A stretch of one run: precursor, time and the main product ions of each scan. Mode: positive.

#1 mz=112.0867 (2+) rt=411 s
**dominant [30-100%]** 70.053, 71.037, 112.087
**intermediate [10-30%]** 71.060
**minor [0-10%]** 54.034, 55.018, 59.061, 68.049, 85.076, 95.060

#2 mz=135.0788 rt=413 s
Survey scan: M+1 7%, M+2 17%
**dominant [30-100%]** 93.045, 94.052, 135.079
**intermediate [10-30%]** 68.037

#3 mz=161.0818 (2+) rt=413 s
**dominant [30-100%]** 68.050, 93.045, 120.056, 121.063, 161.082
**intermediate [10-30%]** 79.029, 95.060, 96.044, 119.060, 134.071

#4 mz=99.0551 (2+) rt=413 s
**dominant [30-100%]** 57.045, 82.065, 99.055
**intermediate [10-30%]** 56.050, 58.029, 58.065, 72.044
**minor [0-10%]** 55.054, 81.070, 82.048

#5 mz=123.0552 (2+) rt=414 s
**dominant [30-100%]** 82.052
**intermediate [10-30%]** 123.055

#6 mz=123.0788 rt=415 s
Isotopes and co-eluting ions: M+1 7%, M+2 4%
**dominant [30-100%]** 82.052
**minor [0-10%]** 123.079

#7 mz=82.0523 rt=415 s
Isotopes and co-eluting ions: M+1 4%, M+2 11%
**dominant [30-100%]** 54.034, 55.037, 82.053
**minor [0-10%]** 67.029

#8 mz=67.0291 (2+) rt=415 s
**dominant [30-100%]** 67.029

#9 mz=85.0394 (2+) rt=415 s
**dominant [30-100%]** 85.040
**minor [0-10%]** 68.049

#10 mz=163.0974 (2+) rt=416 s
**dominant [30-100%]** 54.034, 81.045, 122.071, 163.098
**intermediate [10-30%]** 57.070, 82.052, 89.060, 122.047, 123.079, 136.087

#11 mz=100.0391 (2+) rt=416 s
**dominant [30-100%]** 57.045, 58.040, 58.053, 58.065, 59.061, 72.068, 83.024, 83.060, 100.039
**intermediate [10-30%]** 56.050

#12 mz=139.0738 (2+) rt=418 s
**dominant [30-100%]** 98.047
**intermediate [10-30%]** 57.021, 58.029, 81.045, 98.071, 122.071, 139.074
**minor [0-10%]** 56.050, 57.045, 97.076

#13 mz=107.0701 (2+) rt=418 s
**dominant [30-100%]** 66.034
**minor [0-10%]** 89.060

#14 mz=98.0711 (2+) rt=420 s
**dominant [30-100%]** 81.045, 98.071
**intermediate [10-30%]** 54.034, 56.037, 57.045
**minor [0-10%]** 56.050, 57.021, 71.060

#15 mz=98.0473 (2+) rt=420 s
**dominant [30-100%]** 57.045, 81.045, 98.047
**intermediate [10-30%]** 54.034, 56.037
**minor [0-10%]** 56.050, 57.021, 71.060

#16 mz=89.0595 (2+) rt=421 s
**dominant [30-100%]** 89.060
**intermediate [10-30%]** 72.044
**minor [0-10%]** 62.717, 75.304, 85.295, 94.768, 94.939, 97.334, 109.047, 109.940

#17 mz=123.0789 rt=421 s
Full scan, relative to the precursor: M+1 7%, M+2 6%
**dominant [30-100%]** 82.052
**minor [0-10%]** 123.079

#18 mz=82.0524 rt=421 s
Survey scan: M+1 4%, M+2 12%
**dominant [30-100%]** 55.037, 82.052
**intermediate [10-30%]** 54.034, 67.029
**minor [0-10%]** 55.031

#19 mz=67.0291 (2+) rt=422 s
**dominant [30-100%]** 67.029

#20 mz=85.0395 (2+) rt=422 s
**dominant [30-100%]** 85.040
**minor [0-10%]** 68.050

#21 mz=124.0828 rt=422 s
**dominant [30-100%]** 82.052, 83.056, 83.060
**intermediate [10-30%]** 83.024

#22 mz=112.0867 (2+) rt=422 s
**dominant [30-100%]** 70.053, 71.037, 112.087
**intermediate [10-30%]** 71.060
**minor [0-10%]** 54.034, 55.018, 59.061, 68.050, 85.076, 95.060

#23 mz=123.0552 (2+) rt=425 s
**dominant [30-100%]** 82.052
**intermediate [10-30%]** 123.055

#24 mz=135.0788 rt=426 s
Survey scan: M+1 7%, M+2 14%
**dominant [30-100%]** 93.045, 94.052, 135.079
**intermediate [10-30%]** 68.037

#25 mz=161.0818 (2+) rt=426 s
**dominant [30-100%]** 68.049, 93.045, 120.056, 121.063, 161.082
**intermediate [10-30%]** 79.029, 95.060, 96.044, 119.060, 134.071

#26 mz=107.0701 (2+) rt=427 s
**dominant [30-100%]** 66.034
**minor [0-10%]** 56.050, 89.060

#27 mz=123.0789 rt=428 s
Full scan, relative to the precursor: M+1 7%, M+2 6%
**dominant [30-100%]** 82.052
**minor [0-10%]** 123.079

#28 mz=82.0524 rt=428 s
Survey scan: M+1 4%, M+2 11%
**dominant [30-100%]** 55.037, 82.052
**intermediate [10-30%]** 54.034
**minor [0-10%]** 54.914, 62.007

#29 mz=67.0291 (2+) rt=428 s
**dominant [30-100%]** 67.029

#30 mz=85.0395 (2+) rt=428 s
**dominant [30-100%]** 85.040
**minor [0-10%]** 68.050

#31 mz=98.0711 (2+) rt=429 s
**dominant [30-100%]** 81.045, 98.071
**intermediate [10-30%]** 54.034, 56.037, 57.021, 57.045
**minor [0-10%]** 56.050, 71.060

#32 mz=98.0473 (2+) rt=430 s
**dominant [30-100%]** 57.045, 81.045, 98.047
**intermediate [10-30%]** 54.034, 56.037, 57.021
**minor [0-10%]** 56.050, 71.060

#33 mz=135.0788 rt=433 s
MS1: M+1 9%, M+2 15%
**dominant [30-100%]** 93.045, 94.052, 135.079
**intermediate [10-30%]** 68.037
**minor [0-10%]** 107.085

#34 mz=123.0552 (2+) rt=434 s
**dominant [30-100%]** 82.052
**intermediate [10-30%]** 123.055

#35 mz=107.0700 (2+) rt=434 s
**dominant [30-100%]** 66.034
**minor [0-10%]** 89.060

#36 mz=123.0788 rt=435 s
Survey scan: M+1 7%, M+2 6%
**dominant [30-100%]** 82.052
**minor [0-10%]** 123.079

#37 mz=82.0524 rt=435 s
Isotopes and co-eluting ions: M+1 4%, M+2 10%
**dominant [30-100%]** 55.037, 82.053
**intermediate [10-30%]** 54.034

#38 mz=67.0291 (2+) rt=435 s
**dominant [30-100%]** 67.029

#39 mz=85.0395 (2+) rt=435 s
**dominant [30-100%]** 85.040
**minor [0-10%]** 57.045, 68.050

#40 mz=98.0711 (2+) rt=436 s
**dominant [30-100%]** 81.045, 98.071
**intermediate [10-30%]** 54.034, 56.037, 57.045
**minor [0-10%]** 56.050, 57.021, 71.060

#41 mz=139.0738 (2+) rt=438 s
**dominant [30-100%]** 98.047
**intermediate [10-30%]** 57.021, 58.029, 98.071, 122.071, 139.074
**minor [0-10%]** 56.050, 57.045, 81.045, 97.076

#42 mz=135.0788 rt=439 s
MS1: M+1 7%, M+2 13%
**dominant [30-100%]** 93.045, 94.052, 135.079
**intermediate [10-30%]** 68.037

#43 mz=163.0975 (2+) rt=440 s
**dominant [30-100%]** 54.034, 81.045, 122.071, 163.098
**intermediate [10-30%]** 57.070, 82.052, 89.060, 122.047, 123.079, 136.087

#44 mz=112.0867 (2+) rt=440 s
**dominant [30-100%]** 70.053, 71.037, 112.087
**intermediate [10-30%]** 71.060
**minor [0-10%]** 55.018, 59.061, 68.050, 70.065, 85.076, 95.060

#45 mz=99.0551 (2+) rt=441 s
**dominant [30-100%]** 57.045, 99.055
**intermediate [10-30%]** 56.050, 58.029, 72.044, 82.065
**minor [0-10%]** 58.065, 81.045, 81.070, 82.048

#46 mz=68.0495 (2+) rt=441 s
**dominant [30-100%]** 68.032, 68.049
**intermediate [10-30%]** 68.026

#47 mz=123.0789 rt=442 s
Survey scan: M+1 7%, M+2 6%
**dominant [30-100%]** 82.052
**minor [0-10%]** 123.079

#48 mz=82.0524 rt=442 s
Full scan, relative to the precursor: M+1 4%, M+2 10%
**dominant [30-100%]** 55.037, 82.052
**intermediate [10-30%]** 54.034, 67.029
**minor [0-10%]** 78.875

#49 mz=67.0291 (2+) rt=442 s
**dominant [30-100%]** 67.029

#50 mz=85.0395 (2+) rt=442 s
**dominant [30-100%]** 85.040
**minor [0-10%]** 68.050

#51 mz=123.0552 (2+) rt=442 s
**dominant [30-100%]** 82.052
**intermediate [10-30%]** 123.055

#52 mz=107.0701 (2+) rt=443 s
**dominant [30-100%]** 66.034
**minor [0-10%]** 89.060

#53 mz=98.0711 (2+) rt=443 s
**dominant [30-100%]** 81.045, 98.071
**intermediate [10-30%]** 54.034, 56.037, 57.045
**minor [0-10%]** 56.050, 57.021, 71.060

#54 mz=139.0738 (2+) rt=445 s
**dominant [30-100%]** 98.047
**intermediate [10-30%]** 57.021, 81.045, 98.071, 122.071, 139.074
**minor [0-10%]** 58.029, 68.997, 97.076, 99.043

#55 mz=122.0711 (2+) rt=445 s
**dominant [30-100%]** 122.071
**intermediate [10-30%]** 81.045, 95.060
**minor [0-10%]** 54.034, 67.029, 68.049, 81.021, 82.048, 82.052, 105.045

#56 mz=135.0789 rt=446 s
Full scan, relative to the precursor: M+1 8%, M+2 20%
**dominant [30-100%]** 93.045, 94.052, 135.079
**intermediate [10-30%]** 68.037

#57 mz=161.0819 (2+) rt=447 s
**dominant [30-100%]** 68.050, 79.029, 93.045, 120.056, 121.063, 161.082
**intermediate [10-30%]** 95.060, 96.044, 119.060, 134.071

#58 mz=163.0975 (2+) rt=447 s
**dominant [30-100%]** 54.034, 81.045, 122.071, 163.098
**intermediate [10-30%]** 57.070, 89.060, 122.047, 136.087
**minor [0-10%]** 82.052, 123.079

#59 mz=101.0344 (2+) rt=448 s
**dominant [30-100%]** 59.061
**intermediate [10-30%]** 60.045
**minor [0-10%]** 55.055, 56.050, 57.070, 101.034

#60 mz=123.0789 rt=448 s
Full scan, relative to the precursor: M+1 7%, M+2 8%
**dominant [30-100%]** 82.052
**minor [0-10%]** 123.079

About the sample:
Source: Mus musculus
Instrument: Thermo Exactive Plus Orbitrap
Run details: time: 9 h; material: bone marrow-derived macrophages; treatment: cystine starvation plus LPS; genotype: wild type; method: HILIC, positive mode; chromatography: HILIC; XBridge BEH Amide (150 x 2.1mm, 2.5um)
Data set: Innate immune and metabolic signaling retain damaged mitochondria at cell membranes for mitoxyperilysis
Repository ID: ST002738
